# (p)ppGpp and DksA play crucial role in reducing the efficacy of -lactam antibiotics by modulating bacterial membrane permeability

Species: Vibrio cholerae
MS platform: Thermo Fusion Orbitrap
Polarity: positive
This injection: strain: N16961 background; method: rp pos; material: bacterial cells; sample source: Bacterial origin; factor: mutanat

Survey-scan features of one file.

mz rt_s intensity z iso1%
357.0670 155 8.1e3 - -
179.1063 155 5.5e3 - -
128.1071 155 5.0e3 - -
242.2196 155 4.2e3 - -
121.0166 155 4.1e3 - -
117.1023 155 3.7e3 - -
181.0853 155 3.5e3 - -
145.1224 157 2.6e4 - -
86.9929 157 1.4e4 - -
181.1587 157 1.3e4 - -
195.1228 157 9.4e3 - -
137.0598 157 8.1e3 - -
112.0839 157 4.6e3 - -
224.0670 159 1.6e4 - -
375.0952 159 1.5e4 - -
163.1118 159 9.7e3 - -
125.0026 159 9.2e3 - -
147.0441 159 8.4e3 - -
125.0428 159 4.3e3 - -
535.1884 160 1.3e4 - -
123.0442 160 1.2e4 - -
265.2527 160 8.4e3 - -
169.0860 160 7.7e3 - -
226.0451 160 5.4e3 - -
138.0550 160 5.1e3 - -
207.1591 160 4.5e3 - -
179.1795 160 3.7e3 - -
257.2475 162 3.3e4 - -
246.1449 162 1.4e4 - -
266.0336 162 7.7e3 - -
143.1180 162 7.3e3 - -
449.1218 162 6.5e3 - -
119.0492 162 5.9e3 - -
100.0758 162 5.3e3 - -
272.2302 162 5.0e3 - -
139.1392 162 4.7e3 - -
110.0602 162 3.1e3 - -
118.9427 164 3.4e4 - -
101.0962 164 3.0e4 - -
193.1206 164 5.5e3 - -
177.1274 164 4.8e3 - -
256.1601 164 4.1e3 - -
250.1884 164 3.9e3 - -
164.1363 164 3.6e3 - -
130.9652 166 2.1e4 - -
135.0805 166 2.1e4 - -
406.3529 166 1.3e4 - -
183.1015 166 1.0e4 - -
265.0853 166 8.0e3 - -
128.1152 166 6.3e3 - -
255.1955 166 6.0e3 - -
187.1693 166 5.9e3 - -
520.1395 166 5.5e3 - -
292.2200 166 4.6e3 - -
251.2370 166 4.2e3 - -
95.0605 166 3.4e3 - -
243.1956 166 3.4e3 - -
120.9809 167 2.5e4 - -
134.9870 167 1.5e4 - -
149.0449 167 9.2e3 - -
116.1071 167 7.4e3 - -
203.1067 167 5.8e3 - -
223.1604 167 5.8e3 - -
84.0809 167 5.4e3 - -
362.9854 167 4.4e3 - -
251.2007 167 4.3e3 - -
197.1167 167 4.0e3 - -
115.0867 167 3.7e3 - -
81.0530 167 3.7e3 - -
146.9376 169 8.2e3 - -
143.9591 169 5.7e3 - -
226.1590 169 3.5e3 - -
177.9560 171 3.0e4 - -
225.0605 171 2.3e4 - -
152.9975 171 1.5e4 - -
213.2213 171 8.9e3 - -
115.0389 171 6.7e3 - -
227.1642 171 5.2e3 - -
189.1122 171 5.0e3 - -
152.0165 171 4.5e3 - -
130.1308 171 4.1e3 - -
139.0390 171 3.9e3 - -
219.1339 173 3.3e4 - -
205.1951 173 2.0e4 - -
391.1088 173 1.7e4 - -
141.0910 173 1.6e4 - -
260.1969 173 1.6e4 - -
132.9983 173 1.2e4 - -
181.1223 173 8.5e3 - -
201.1849 173 6.3e3 - -
193.1224 173 5.8e3 - -
153.0547 173 4.9e3 - -
141.0139 173 4.8e3 - -
104.0707 173 3.6e3 - -
116.0166 173 3.2e3 - -
75.0442 174 2.8e4 - -
299.0618 174 2.7e4 - -
106.9921 174 1.3e4 - -
133.1012 174 1.2e4 - -
173.1536 174 8.5e3 - -
184.9693 174 7.9e3 - -
165.1274 174 6.4e3 - -
131.1067 174 6.4e3 - -
119.0704 174 6.0e3 - -
241.2526 174 5.0e3 - -
195.1004 174 4.3e3 - -
97.1013 176 2.4e4 - -
143.1431 176 2.1e4 - -
79.0544 176 9.2e3 - -
247.1289 176 7.4e3 - -
369.3518 176 6.8e3 - -
406.1459 176 6.2e3 - -
260.0959 176 5.8e3 - -
81.0449 176 5.7e3 - -
172.1413 176 5.6e3 - -
237.1848 176 5.6e3 - -
384.1879 176 5.5e3 - -
300.0613 176 5.3e3 - -
166.0723 178 1.3e4 - -
281.0745 178 1.3e4 - -
212.0778 178 7.4e3 - -
326.0569 178 5.5e3 - -
126.0995 178 5.4e3 - -
233.1497 180 1.5e4 - -
157.0472 180 1.4e4 - -
364.2695 180 1.0e4 - -
317.1821 180 6.8e3 - -
136.1202 180 3.4e3 - -
259.0925 182 4.3e4 - -
406.3529 182 2.4e4 - -
154.0839 182 2.0e4 - -
392.3373 182 1.4e4 - -
418.3164 182 1.2e4 - -
161.9696 182 6.4e3 - -
348.3110 182 5.9e3 - -
352.0905 182 4.8e3 - -
392.2878 182 4.7e3 - -
161.1325 182 4.0e3 - -
378.0811 183 5.4e3 - -
270.2509 183 4.9e3 - -
309.0833 183 4.7e3 - -
165.0910 185 4.1e4 1 14
141.0909 185 1.6e4 - -
237.1845 185 5.2e3 - -
101.0234 185 4.5e3 - -
137.0458 185 3.7e3 - -
239.0950 187 8.7e3 - -
151.0088 187 5.1e3 - -
155.1341 187 4.8e3 - -
96.0890 187 4.7e3 - -
113.9638 187 4.6e3 - -
308.0812 189 3.6e4 2 20
635.1416 189 2.1e4 - -
390.1108 189 2.0e4 - -
299.0793 189 1.8e4 - -
183.1015 189 1.0e4 - -
273.1082 189 9.4e3 - -
156.1464 189 8.2e3 - -
166.9864 189 7.7e3 - -
167.9716 189 7.5e3 - -
86.1047 189 7.4e3 - -
131.0704 189 7.4e3 - -
334.0430 189 5.4e3 - -
159.1128 189 4.9e3 - -
180.1019 189 3.9e3 - -
239.1490 189 3.3e3 - -
291.1187 190 3.9e4 - -
164.9481 190 1.2e4 - -
197.1900 190 9.3e3 - -
248.9674 190 8.4e3 - -
179.1065 190 5.6e3 - -
383.1678 190 4.3e3 - -
220.0638 192 3.5e4 - -
141.1275 192 3.4e4 - -
227.9383 192 1.2e4 - -
278.1170 192 8.0e3 - -
100.0394 192 5.6e3 - -
189.1122 192 5.5e3 - -
93.0128 192 5.1e3 - -
252.1888 192 4.1e3 - -
206.1984 192 3.9e3 - -
223.0966 192 3.2e3 - -
123.1169 194 3.0e4 - -
277.1799 194 2.5e4 - -
141.0909 194 1.4e4 - -
77.0599 194 1.1e4 - -
203.1067 194 6.5e3 - -
158.0812 194 5.5e3 - -
112.0758 194 3.8e3 - -
177.9923 196 1.3e4 - -
163.0182 196 1.3e4 - -
255.1722 196 7.8e3 - -
112.0839 196 4.2e3 - -
226.1590 196 4.0e3 - -
99.1170 198 1.9e4 - -
159.1380 198 1.3e4 - -
207.2108 198 5.7e3 - -
111.0554 198 5.6e3 - -
394.3471 198 4.6e3 - -
257.2112 198 4.3e3 - -
